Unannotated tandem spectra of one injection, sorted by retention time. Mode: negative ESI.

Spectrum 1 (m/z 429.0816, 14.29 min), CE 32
101.0164 [2.0]
102.9981 [7.6]
113.0026 [3.7]
113.0215 [5.8]
129.0167 [27.4]
130.0149 [2.4]
137.0173 [4.5]
147.0257 [19.6]
148.0219 [4.9]
161.0014 [3.5]
191.0149 [100.0]
192.0120 [6.6]
193.0185 [10.0]
195.0538 [2.6]
219.0472 [2.2]
221.0351 [2.1]
221.0626 [8.8]
237.0058 [3.3]
237.0399 [10.9]
239.0744 [5.7]
269.0250 [2.7]
412.0551 [8.1]

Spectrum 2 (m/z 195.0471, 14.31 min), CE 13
105.0169 [1.3]
130.0506 [1.0]
160.8386 [100.0]
161.8383 [2.9]
162.8347 [44.2]
163.8371 [1.0]
195.0461 [1.7]

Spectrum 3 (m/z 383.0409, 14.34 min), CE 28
102.9999 [12.4]
104.0059 [3.4]
129.0160 [1.2]
144.9979 [3.6]
147.0261 [20.0]
148.0325 [3.0]
154.9924 [2.1]
179.0518 [2.9]
191.0147 [100.0]
191.9953 [1.3]

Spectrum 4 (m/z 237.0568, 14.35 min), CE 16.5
101.0252 [5.3]
111.0200 [22.1]
117.0129 [9.0]
122.0644 [8.4]
127.0304 [12.9]
129.0164 [81.0]
131.0320 [61.1]
133.0207 [19.4]
147.0258 [8.5]
217.0103 [9.5]
219.0073 [24.4]
221.0647 [100.0]
237.0541 [23.4]

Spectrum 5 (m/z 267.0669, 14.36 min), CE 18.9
100.9804 [23.7]
102.9999 [3.9]
111.0141 [6.2]
112.0093 [52.7]
113.0219 [100.0]
119.0290 [4.4]
120.0150 [14.5]
151.0343 [26.6]
163.0046 [9.2]
224.0180 [12.0]
224.9990 [42.9]
248.9931 [9.4]
249.0725 [27.4]

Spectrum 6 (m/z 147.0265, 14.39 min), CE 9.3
102.0233 [100.0]

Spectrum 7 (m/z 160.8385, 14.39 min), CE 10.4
160.8173 [18.3]
160.8368 [100.0]

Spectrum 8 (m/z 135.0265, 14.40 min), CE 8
101.9236 [10.5]
135.0259 [100.0]

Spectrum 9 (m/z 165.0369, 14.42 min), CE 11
105.0133 [100.0]
110.9870 [54.4]
121.0111 [57.7]
124.0304 [49.2]
129.0173 [57.3]
147.8885 [61.3]

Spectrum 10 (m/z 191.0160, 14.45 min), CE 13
103.0295 [50.7]
147.0322 [8.9]
158.8403 [46.9]
191.0195 [100.0]

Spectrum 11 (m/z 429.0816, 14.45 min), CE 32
101.0164 [2.3]
103.0002 [10.0]
107.0327 [2.6]
111.0019 [3.6]
113.0235 [9.6]
129.0001 [4.9]
129.0160 [24.4]
130.0187 [6.4]
131.0210 [2.2]
146.9966 [2.0]
147.0265 [12.0]
191.0141 [100.0]
192.0200 [10.5]
195.0199 [3.0]
227.1402 [3.3]
229.9929 [8.0]
239.0748 [1.6]
321.1931 [4.4]
345.0917 [3.3]
409.9881 [2.7]

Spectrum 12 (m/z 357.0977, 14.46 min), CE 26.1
101.0058 [17.5]
101.0193 [48.4]
113.0218 [78.0]
114.0264 [16.1]
119.0332 [44.1]
125.0056 [15.2]
129.0136 [59.1]
130.0146 [20.0]
135.0410 [10.7]
141.0166 [40.6]
143.0264 [11.1]
159.0284 [37.1]
177.0354 [13.3]
177.0539 [11.6]
179.0474 [11.5]
195.0247 [15.8]
205.0307 [10.8]
221.0626 [9.8]
222.0678 [12.3]
303.9942 [10.3]
321.0804 [12.3]
357.1024 [100.0]

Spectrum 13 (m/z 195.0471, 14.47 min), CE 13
109.0258 [1.1]
111.0037 [1.9]
117.0129 [1.1]
129.0161 [10.8]
141.0172 [2.6]
158.8213 [1.1]
158.8430 [1.8]
160.8382 [100.0]
161.8109 [1.0]
162.8352 [42.6]
164.8324 [1.0]
178.0191 [2.2]
195.0461 [11.1]

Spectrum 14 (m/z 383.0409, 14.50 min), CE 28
103.0001 [10.4]
129.0169 [3.8]
136.9252 [9.0]
147.0252 [39.2]
165.0291 [4.3]
168.8758 [3.9]
175.9631 [4.9]
178.9863 [5.6]
191.0157 [100.0]
191.0577 [2.1]
191.7996 [2.6]
192.0211 [9.7]
195.0494 [6.3]
218.9898 [2.9]
234.9304 [3.5]
252.9097 [4.0]
342.9799 [2.4]

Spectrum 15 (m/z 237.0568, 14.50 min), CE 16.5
122.0298 [5.0]
129.0162 [100.0]
131.0307 [2.1]
161.0390 [26.4]
166.8646 [4.3]
183.8688 [3.7]
221.0629 [19.2]

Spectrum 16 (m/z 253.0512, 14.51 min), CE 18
100.0097 [14.7]
101.0213 [25.2]
102.9857 [9.8]
102.9995 [13.5]
113.0164 [15.2]
115.0397 [33.9]
117.0170 [6.6]
132.9939 [15.8]
133.0078 [39.7]
143.0340 [20.6]
163.0211 [22.1]
166.8637 [7.9]
175.0375 [6.6]
184.8716 [17.4]
194.0194 [5.9]
199.8358 [28.3]
201.8303 [100.0]
202.8280 [9.2]
203.8278 [11.2]
217.8448 [14.9]
219.8404 [78.9]
220.8410 [8.2]

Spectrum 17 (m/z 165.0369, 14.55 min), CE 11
100.0089 [26.0]
105.0097 [17.1]
147.0259 [51.7]
148.8937 [13.1]
165.0371 [100.0]

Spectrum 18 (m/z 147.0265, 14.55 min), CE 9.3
129.0160 [100.0]

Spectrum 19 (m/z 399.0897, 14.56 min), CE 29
100.0095 [8.6]
101.0027 [18.1]
101.0211 [5.0]
103.0140 [6.8]
111.0056 [11.6]
113.0194 [10.7]
115.0184 [20.1]
129.0164 [52.2]
130.0193 [6.5]
143.0130 [26.6]
157.0296 [5.3]
159.0247 [11.4]
159.0418 [5.7]
175.0393 [5.6]
177.0341 [6.1]
195.0470 [72.8]
196.0511 [12.5]
203.0000 [5.0]
203.0319 [29.5]
221.0431 [51.6]
277.0657 [16.5]
399.0884 [100.0]

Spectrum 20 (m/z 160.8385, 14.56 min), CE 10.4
118.0207 [5.3]
119.0096 [5.6]
160.8399 [100.0]

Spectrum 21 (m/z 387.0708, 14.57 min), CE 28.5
101.0133 [2.6]
103.0022 [6.6]
104.0024 [4.3]
113.0175 [3.5]
129.0162 [35.7]
147.0245 [13.0]
159.0282 [3.9]
161.0412 [2.5]
168.0399 [2.1]
177.0357 [7.4]
183.8686 [3.2]
190.9927 [21.3]
191.0164 [94.6]
192.0191 [12.0]
192.9877 [2.7]
193.0216 [4.1]
194.0243 [3.4]
195.0456 [100.0]
196.0521 [8.7]
212.9702 [2.2]
288.9855 [2.1]
345.0723 [2.3]

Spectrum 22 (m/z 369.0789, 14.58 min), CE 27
101.0031 [24.4]
115.0144 [9.9]
119.0102 [6.5]
127.0318 [7.6]
129.0155 [48.9]
130.0190 [7.1]
141.0190 [7.6]
143.0115 [10.2]
145.0444 [8.6]
147.0271 [11.1]
157.0278 [7.3]
159.0242 [7.3]
161.1047 [12.3]
165.0373 [33.2]
166.0373 [6.4]
173.0273 [6.0]
191.0343 [16.0]
192.0405 [7.3]
195.0459 [27.4]
203.0317 [17.4]
221.0430 [33.1]
369.0792 [100.0]

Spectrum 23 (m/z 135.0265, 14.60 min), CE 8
102.9079 [2.7]
135.0264 [100.0]

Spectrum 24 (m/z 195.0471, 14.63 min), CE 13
129.0165 [61.5]
130.0189 [26.5]
131.0369 [2.4]
160.8365 [32.3]
162.8334 [31.2]
177.0076 [6.8]
177.0354 [5.9]
195.0473 [100.0]

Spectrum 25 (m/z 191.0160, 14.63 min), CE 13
102.9999 [23.5]
129.0147 [100.0]

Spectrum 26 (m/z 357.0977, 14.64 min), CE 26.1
101.0036 [39.7]
101.0215 [57.9]
113.0211 [45.6]
125.8659 [49.6]
129.0177 [100.0]
131.0293 [17.7]
141.8552 [13.9]
143.0223 [58.6]
143.0337 [52.6]
161.0421 [46.0]
165.0412 [26.6]
175.0191 [21.0]
177.0399 [73.6]
179.0425 [18.7]
181.0424 [17.0]
191.0144 [15.0]
195.0442 [47.8]
221.0614 [84.4]
237.0574 [19.9]
238.0470 [26.3]
262.0574 [27.0]
357.0994 [82.2]

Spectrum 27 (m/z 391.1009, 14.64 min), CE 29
100.0114 [2.0]
113.0218 [1.3]
129.0159 [44.3]
130.0207 [2.5]
147.0470 [1.1]
152.0247 [1.3]
159.0215 [2.0]
177.0365 [4.9]
178.0425 [1.2]
184.0267 [1.7]
195.0465 [100.0]
196.0191 [1.9]
196.0509 [10.1]
197.0351 [1.5]
197.0485 [2.0]
333.0558 [1.0]
351.0695 [1.2]

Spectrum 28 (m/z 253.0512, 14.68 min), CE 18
101.0215 [76.6]
102.9980 [20.0]
108.0175 [19.6]
125.0212 [11.2]
131.0320 [15.9]
132.9933 [24.4]
133.0110 [30.0]
134.0192 [10.7]
134.9928 [9.9]
137.0228 [15.5]
143.0298 [19.6]
163.0224 [74.1]
175.0258 [19.2]
175.0396 [12.9]
180.0316 [23.8]
199.8290 [10.6]
201.8271 [81.5]
206.8395 [19.8]
219.8235 [40.4]
219.8416 [100.0]
221.8398 [11.6]
227.0012 [10.3]

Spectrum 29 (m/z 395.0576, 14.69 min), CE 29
100.0077 [7.5]
101.0021 [15.5]
111.0059 [16.5]
113.0224 [7.1]
115.0164 [6.2]
129.0164 [99.3]
142.0116 [8.3]
143.0110 [10.4]
159.0255 [31.2]
174.0420 [8.1]
177.0337 [14.8]
184.0288 [9.0]
185.0239 [11.0]
195.0452 [100.0]
202.0373 [32.2]
203.0323 [29.3]
220.0463 [29.7]
221.0445 [33.3]
278.0324 [6.7]
278.0526 [7.6]
279.0473 [7.6]
395.0537 [12.4]

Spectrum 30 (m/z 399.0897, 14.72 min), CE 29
101.0028 [16.5]
111.0029 [5.7]
113.0179 [8.5]
114.9994 [6.0]
115.0171 [10.0]
129.0161 [66.3]
129.9957 [7.0]
131.0170 [7.0]
139.0199 [5.6]
143.0129 [28.6]
157.0191 [5.7]
159.0260 [19.5]
175.0351 [10.6]
177.0357 [9.0]
185.0233 [13.6]
195.0470 [100.0]
203.0322 [35.8]
221.0424 [47.5]
222.0510 [12.0]
229.0389 [6.3]
279.0495 [18.4]
399.0874 [90.1]

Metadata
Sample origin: Homo sapiens
Acquired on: Agilent 6550 QTOF
Method: HILIC negative mode
Material: follicular fluid
Clinical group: unexplained infertility
Sample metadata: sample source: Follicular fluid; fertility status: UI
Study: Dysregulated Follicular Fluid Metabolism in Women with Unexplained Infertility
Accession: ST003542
